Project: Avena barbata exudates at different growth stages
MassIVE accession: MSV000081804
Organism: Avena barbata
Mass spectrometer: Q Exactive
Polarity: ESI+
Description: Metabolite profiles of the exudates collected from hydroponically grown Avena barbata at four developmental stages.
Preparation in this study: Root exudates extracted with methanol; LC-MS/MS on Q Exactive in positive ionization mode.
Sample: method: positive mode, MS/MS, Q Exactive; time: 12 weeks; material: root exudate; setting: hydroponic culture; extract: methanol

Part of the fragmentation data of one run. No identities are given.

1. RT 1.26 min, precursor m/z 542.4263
(542.433 1.00),(526.409 0.07),(525.407 0.39),(371.229 0.11),(287.259 0.05),(243.233 0.05),(221.139 0.06),(200.173 0.04),(199.170 0.55),(177.113 0.26),(133.087 0.66),(117.092 0.06),(103.040 0.04),(99.118 0.06),(97.102 0.05),(89.061 0.80),(87.045 0.06),(85.102 0.30),(83.086 0.04),(73.066 0.04),(71.087 0.23),(57.071 0.23)

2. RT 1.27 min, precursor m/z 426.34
(426.344 0.32),(418.802 0.09),(410.325 0.10),(409.317 1.00),(408.343 0.11),(340.210 0.05),(283.176 0.20),(259.229 0.04),(239.151 0.03),(221.139 0.05),(215.202 0.06),(177.113 0.20),(134.090 0.03),(133.087 0.47),(127.149 0.04),(117.092 0.03),(90.064 0.02),(89.061 0.59),(87.045 0.04),(85.102 0.21),(71.087 0.23),(69.071 0.02)

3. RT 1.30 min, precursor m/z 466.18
(466.178 0.04),(450.154 0.11),(449.151 0.92),(394.091 0.09),(393.088 1.00),(337.025 0.15),(177.113 0.03),(133.087 0.07),(89.061 0.07),(87.045 0.10),(85.102 0.02),(71.087 0.02)

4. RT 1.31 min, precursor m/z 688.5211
(688.523 1.00),(672.501 0.02),(671.497 0.15),(503.307 0.03),(301.275 0.05),(257.249 0.07),(221.139 0.04),(177.113 0.21),(175.097 0.02),(169.196 0.02),(133.087 0.54),(131.071 0.03),(117.092 0.08),(111.118 0.03),(99.118 0.03),(97.102 0.03),(89.061 0.89),(87.045 0.08),(85.102 0.15),(73.066 0.08),(71.087 0.19),(57.071 0.18)

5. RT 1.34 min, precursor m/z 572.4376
(572.439 1.00),(556.415 0.04),(555.413 0.26),(415.256 0.05),(273.243 0.06),(229.217 0.06),(221.139 0.05),(185.190 0.02),(177.113 0.21),(141.164 0.06),(134.090 0.02),(133.087 0.54),(131.071 0.02),(117.092 0.05),(99.118 0.04),(89.061 0.65),(87.045 0.04),(85.102 0.25),(83.086 0.05),(73.066 0.04),(71.087 0.20),(57.071 0.12)

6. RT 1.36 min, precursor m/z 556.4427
(556.444 0.90),(547.847 0.04),(547.344 0.09),(546.843 0.05),(540.421 0.05),(539.418 0.31),(371.229 0.06),(301.275 0.05),(257.248 0.09),(221.139 0.07),(177.113 0.26),(134.090 0.03),(133.086 0.64),(117.092 0.06),(99.118 0.04),(90.064 0.03),(89.061 1.00),(87.045 0.07),(85.102 0.14),(73.066 0.05),(71.087 0.16),(57.071 0.13)

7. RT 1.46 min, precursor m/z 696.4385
(696.440 0.84),(680.419 0.04),(679.414 0.22),(221.139 0.05),(177.113 0.25),(175.097 0.04),(134.090 0.02),(133.087 0.74),(131.071 0.06),(117.092 0.02),(89.061 1.00),(87.045 0.15),(73.066 0.02)

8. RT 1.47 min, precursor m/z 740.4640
(740.466 0.77),(724.443 0.04),(723.440 0.17),(221.139 0.05),(177.113 0.25),(175.097 0.05),(133.086 0.74),(131.071 0.06),(117.092 0.02),(90.064 0.02),(89.061 1.00),(87.045 0.17),(73.066 0.02)

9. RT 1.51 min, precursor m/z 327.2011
(327.202 0.46),(283.176 0.06),(239.150 0.05),(221.139 0.04),(219.123 0.02),(177.113 0.27),(134.090 0.03),(133.086 0.81),(131.071 0.02),(98.985 0.03),(89.061 1.00),(87.045 0.04)

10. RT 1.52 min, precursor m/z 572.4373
(572.439 1.00),(556.416 0.04),(555.413 0.26),(415.255 0.06),(273.243 0.05),(265.166 0.02),(229.217 0.05),(221.139 0.06),(185.191 0.02),(177.113 0.18),(141.164 0.05),(133.086 0.49),(131.071 0.02),(117.092 0.05),(99.118 0.04),(89.061 0.57),(87.045 0.04),(85.102 0.23),(83.086 0.04),(73.066 0.04),(71.087 0.21),(57.071 0.13)

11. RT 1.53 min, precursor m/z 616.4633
(616.465 1.00),(600.442 0.03),(599.439 0.17),(459.281 0.04),(273.243 0.05),(265.165 0.02),(229.217 0.06),(221.139 0.05),(185.191 0.02),(177.113 0.18),(141.164 0.05),(133.086 0.47),(131.071 0.02),(117.092 0.06),(99.118 0.03),(89.061 0.59),(87.045 0.04),(85.102 0.24),(83.086 0.05),(73.066 0.04),(71.087 0.20),(57.071 0.13)

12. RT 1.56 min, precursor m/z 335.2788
(335.280 0.64),(319.283 0.03),(318.197 0.04),(229.217 0.03),(196.127 0.05),(195.123 0.75),(177.113 0.18),(151.097 0.10),(141.164 0.04),(133.086 0.60),(107.071 0.07),(99.118 0.05),(90.064 0.02),(89.061 1.00),(85.102 0.49),(83.086 0.08),(71.087 0.40),(57.071 0.28)

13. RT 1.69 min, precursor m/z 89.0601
(89.061 0.23),(72.082 0.04),(72.045 1.00),(71.070 0.07),(70.066 0.69)

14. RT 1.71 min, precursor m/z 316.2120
(316.213 1.00),(263.149 0.01),(216.124 0.11),(184.170 0.02),(176.092 0.04),(175.097 0.02),(159.066 0.01),(133.050 0.01),(128.108 0.01),(123.117 0.07),(115.040 0.01),(102.092 0.36),(87.045 0.04),(62.061 0.02)

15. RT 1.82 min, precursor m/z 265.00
(256.004 0.33),(247.227 0.05),(241.988 1.00),(223.978 0.43),(107.071 0.08),(89.060 0.03),(87.045 0.02),(85.102 0.05),(71.087 0.05),(57.071 0.03)

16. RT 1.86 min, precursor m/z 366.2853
(366.286 0.08),(350.263 0.11),(349.296 0.07),(349.259 1.00),(303.254 0.07),(229.217 0.12),(209.103 0.70),(191.092 0.29),(165.113 0.13),(163.097 0.68),(147.102 0.29),(103.076 0.13),(103.040 0.43),(99.118 0.05),(89.061 0.12),(87.045 0.19),(85.102 0.29),(83.087 0.08),(77.061 0.07),(71.087 0.26),(59.050 0.14),(57.071 0.17)

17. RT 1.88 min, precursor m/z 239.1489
(239.150 0.20),(195.123 0.07),(177.113 0.07),(151.097 0.06),(134.090 0.02),(133.086 0.59),(107.071 0.03),(90.064 0.03),(89.061 1.00)

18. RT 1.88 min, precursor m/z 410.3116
(410.312 0.33),(394.288 0.12),(393.285 1.00),(347.280 0.07),(253.129 0.36),(235.118 0.15),(229.217 0.06),(207.123 0.22),(147.102 0.06),(147.066 0.10),(133.086 0.19),(131.071 0.09),(121.087 0.11),(103.076 0.46),(103.040 0.56),(89.061 0.13),(87.045 0.07),(85.102 0.25),(83.086 0.07),(71.087 0.20),(59.050 0.08),(57.071 0.14)

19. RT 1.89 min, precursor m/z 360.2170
(360.218 0.54),(343.211 0.04),(342.207 0.28),(332.223 0.11),(205.196 0.05),(203.180 0.02),(189.164 0.03),(186.077 0.13),(177.164 0.07),(176.152 0.09),(175.149 1.00),(174.040 0.05),(170.082 0.04),(156.066 0.11),(147.117 0.04),(133.102 0.04),(130.050 0.04),(119.086 0.08),(105.071 0.04),(95.086 0.04),(83.086 0.05),(81.071 0.10)

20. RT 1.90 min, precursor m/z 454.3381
(454.339 1.00),(438.316 0.10),(437.312 0.69),(297.155 0.25),(251.149 0.10),(235.118 0.07),(229.217 0.11),(191.092 0.07),(177.113 0.09),(147.102 0.20),(147.066 0.10),(133.086 0.16),(131.071 0.07),(103.076 0.20),(103.040 0.74),(89.061 0.23),(87.045 0.09),(85.102 0.29),(83.087 0.07),(71.087 0.24),(59.050 0.09),(57.071 0.16)

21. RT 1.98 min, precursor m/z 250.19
(250.191 0.11),(241.988 1.00),(223.978 0.75),(200.147 0.07),(59.050 0.02)

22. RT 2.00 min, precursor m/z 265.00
(256.004 0.33),(241.988 1.00),(237.993 0.02),(223.978 0.45),(107.071 0.05),(87.045 0.02),(85.102 0.02),(71.087 0.02)

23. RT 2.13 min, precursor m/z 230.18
(213.168 0.05),(212.975 0.10),(212.165 0.49),(211.971 1.00),(184.170 0.02),(166.160 0.04),(149.133 0.03),(129.055 0.04)

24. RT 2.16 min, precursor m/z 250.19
(250.192 0.09),(241.988 1.00),(223.978 0.71),(117.055 0.03),(59.050 0.02)

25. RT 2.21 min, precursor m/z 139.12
(139.123 0.30),(113.047 0.05),(84.065 0.02),(83.061 1.00),(57.071 0.03)

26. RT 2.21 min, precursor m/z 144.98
(144.983 0.05),(121.967 1.00),(103.956 0.07),(87.045 0.07),(62.930 0.12)

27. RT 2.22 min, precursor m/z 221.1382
(145.087 0.02),(134.097 0.03),(127.076 0.03),(117.092 0.03),(102.056 0.02),(99.045 0.02),(88.048 0.03),(87.045 1.00),(59.050 0.25)

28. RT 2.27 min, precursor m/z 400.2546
(400.260 0.05),(384.231 0.05),(383.229 0.45),(307.177 0.02),(249.134 0.14),(209.103 0.08),(191.092 0.28),(163.097 0.10),(147.066 0.08),(133.086 0.03),(119.071 0.02),(104.043 0.02),(103.040 1.00),(89.061 0.03),(87.045 0.13),(59.050 0.03)

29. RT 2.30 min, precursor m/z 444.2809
(444.285 0.26),(428.259 0.06),(427.256 0.51),(293.162 0.10),(253.129 0.10),(235.118 0.38),(207.123 0.15),(203.129 0.03),(191.091 0.05),(163.097 0.03),(147.066 0.26),(133.087 0.09),(131.071 0.05),(121.087 0.04),(104.043 0.03),(103.040 1.00),(89.061 0.07),(87.045 0.16),(59.050 0.05)

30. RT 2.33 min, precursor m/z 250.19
(250.192 0.19),(241.988 1.00),(223.978 0.74),(123.117 0.04),(116.108 0.04),(102.092 0.06),(59.050 0.02)

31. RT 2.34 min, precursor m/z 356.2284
(340.207 0.04),(339.202 0.50),(332.920 0.04),(263.150 0.07),(205.108 0.32),(165.076 0.03),(147.066 0.56),(133.086 0.02),(119.071 0.13),(107.071 0.04),(104.043 0.02),(103.076 0.02),(103.040 1.00),(89.061 0.04),(87.045 0.17),(59.050 0.04)

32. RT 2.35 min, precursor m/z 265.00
(256.004 0.31),(241.988 1.00),(237.993 0.02),(223.978 0.43),(131.071 0.14),(103.076 0.03),(87.045 0.04),(59.050 0.09)

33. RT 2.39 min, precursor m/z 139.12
(139.123 0.48),(113.047 0.05),(84.065 0.04),(83.061 1.00),(57.071 0.04)

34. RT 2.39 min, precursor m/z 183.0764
(183.077 1.00),(166.074 0.11),(166.051 0.09),(165.067 0.47),(152.108 0.01),(149.072 0.07),(148.064 0.01),(148.040 0.03),(147.056 0.01),(142.051 0.02),(141.066 0.01),(137.097 0.01),(137.072 0.03),(137.060 0.02),(123.081 0.02),(121.102 0.01),(119.061 0.06),(95.086 0.01)

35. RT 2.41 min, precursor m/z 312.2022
(295.176 0.22),(219.124 0.05),(161.081 0.12),(149.024 0.03),(117.092 0.03),(104.043 0.03),(103.040 1.00),(91.055 0.06),(87.045 0.03),(59.050 0.04)

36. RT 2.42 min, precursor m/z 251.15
(241.988 0.86),(223.978 0.50),(205.050 0.03),(175.097 0.03),(118.059 0.03),(117.092 0.04),(117.055 1.00),(116.108 0.02),(102.092 0.04),(89.061 0.02),(87.045 0.07),(77.061 0.03),(59.050 0.54)

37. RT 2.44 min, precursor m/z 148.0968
(148.097 0.16),(130.087 0.03),(123.965 0.10),(121.029 0.04),(89.061 0.09),(87.064 0.03),(87.045 0.12),(86.061 1.00),(62.061 0.03),(60.046 0.04),(58.066 0.08)

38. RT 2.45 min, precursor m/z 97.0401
(97.041 1.00),(95.025 0.01),(79.043 0.02),(70.049 0.01),(69.046 0.32)

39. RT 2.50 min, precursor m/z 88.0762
(88.077 1.00),(72.045 0.07),(71.069 0.01),(70.066 0.23),(68.051 0.01)

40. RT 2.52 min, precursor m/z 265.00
(256.004 0.33),(241.988 1.00),(237.994 0.02),(223.978 0.45),(196.967 0.03),(150.078 0.03),(120.081 0.05)

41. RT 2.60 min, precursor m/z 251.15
(241.988 1.00),(223.977 0.80),(117.055 0.23),(59.050 0.13)

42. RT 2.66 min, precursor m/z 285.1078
(268.082 0.21),(254.103 0.10),(237.100 0.10),(224.092 0.26),(211.114 0.07),(204.079 0.20),(195.090 0.60),(191.071 0.07),(180.066 0.08),(177.079 0.08),(177.055 0.09),(175.076 0.09),(167.071 0.09),(155.058 0.16),(152.047 0.08),(149.060 0.11),(143.050 0.07),(137.060 1.00),(135.045 0.07),(109.066 0.07),(103.040 0.07),(60.046 0.26)

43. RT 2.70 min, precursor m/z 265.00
(256.004 0.32),(241.988 1.00),(223.978 0.44),(99.056 0.04)

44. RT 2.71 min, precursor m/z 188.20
(188.202 1.00),(171.126 0.04),(170.191 0.03),(170.118 0.05),(99.069 0.61),(88.022 0.11),(87.045 0.03),(74.061 0.01),(62.061 0.03),(58.066 0.19)

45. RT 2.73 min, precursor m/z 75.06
(75.056 0.40),(58.030 1.00)

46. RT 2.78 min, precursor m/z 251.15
(241.988 1.00),(223.978 0.78),(117.055 0.12),(59.050 0.07)

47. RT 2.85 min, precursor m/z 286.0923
(286.094 1.00),(269.087 0.03),(268.155 0.03),(268.082 0.95),(250.072 0.16),(236.057 0.02),(233.155 0.02),(232.062 0.13),(222.076 0.02),(204.066 0.04),(196.061 0.02),(184.171 0.10),(180.066 0.20),(166.051 0.47),(155.058 0.08),(154.050 0.13),(139.040 0.02),(114.056 0.02),(112.040 0.10),(85.030 0.07),(69.035 0.02)

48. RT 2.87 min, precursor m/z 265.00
(256.004 0.35),(241.988 1.00),(223.978 0.45)

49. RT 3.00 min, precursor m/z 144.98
(144.982 0.04),(128.071 0.03),(121.967 1.00),(117.103 0.03),(103.956 0.08),(100.077 0.02),(80.941 0.02),(62.930 0.11)

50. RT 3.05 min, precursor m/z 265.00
(256.004 0.33),(241.988 1.00),(237.994 0.03),(223.977 0.46)

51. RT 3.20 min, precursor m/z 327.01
(311.172 0.07),(251.001 0.23),(235.118 0.03),(174.993 0.57),(133.087 0.03),(103.040 0.06),(98.985 1.00)

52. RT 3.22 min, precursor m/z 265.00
(256.004 0.33),(241.988 1.00),(223.977 0.42)

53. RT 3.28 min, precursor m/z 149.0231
(149.024 1.00),(130.087 0.01),(121.029 0.12),(105.034 0.01),(103.040 0.01),(93.034 0.01),(88.048 0.02),(87.045 0.23),(73.066 0.01),(65.040 0.02)

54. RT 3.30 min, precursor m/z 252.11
(252.109 0.05),(242.991 0.06),(241.988 1.00),(224.980 0.02),(223.978 0.45),(136.062 0.32),(117.055 0.03),(98.985 0.02),(59.050 0.03)

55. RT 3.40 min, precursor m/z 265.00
(256.004 0.32),(241.988 1.00),(237.992 0.03),(223.978 0.41)

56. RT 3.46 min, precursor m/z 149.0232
(149.024 1.00),(121.029 0.12),(103.040 0.02),(88.048 0.10),(87.045 0.97),(65.040 0.03)

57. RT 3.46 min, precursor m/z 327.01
(327.011 0.03),(309.012 0.15),(261.008 0.10),(251.001 0.23),(233.014 0.03),(174.993 0.56),(98.985 1.00)

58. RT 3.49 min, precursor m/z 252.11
(252.110 0.05),(242.991 0.05),(241.988 1.00),(223.978 0.44),(136.062 0.30),(117.055 0.02),(103.040 0.02),(59.050 0.02)

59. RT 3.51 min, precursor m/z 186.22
(186.222 1.00),(142.069 0.01),(130.159 0.01),(124.076 0.01),(105.049 0.01),(104.993 0.04),(104.071 0.09),(88.022 0.40),(87.045 0.07),(83.087 0.07),(57.071 0.01)

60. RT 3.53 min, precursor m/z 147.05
(131.029 0.03),(130.025 0.91),(123.965 0.74),(105.955 0.04),(104.046 0.46),(102.056 0.05),(87.045 1.00),(87.020 0.88),(69.993 0.04),(64.928 0.07),(61.041 0.26)

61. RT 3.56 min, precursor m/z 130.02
(87.020 1.00),(74.097 0.05),(69.993 0.14),(57.071 0.03)

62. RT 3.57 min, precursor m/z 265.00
(256.004 0.32),(241.988 1.00),(237.993 0.03),(223.978 0.42)

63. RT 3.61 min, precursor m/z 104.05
(104.046 0.12),(62.930 0.02),(61.041 1.00),(60.082 0.02),(58.066 0.03)
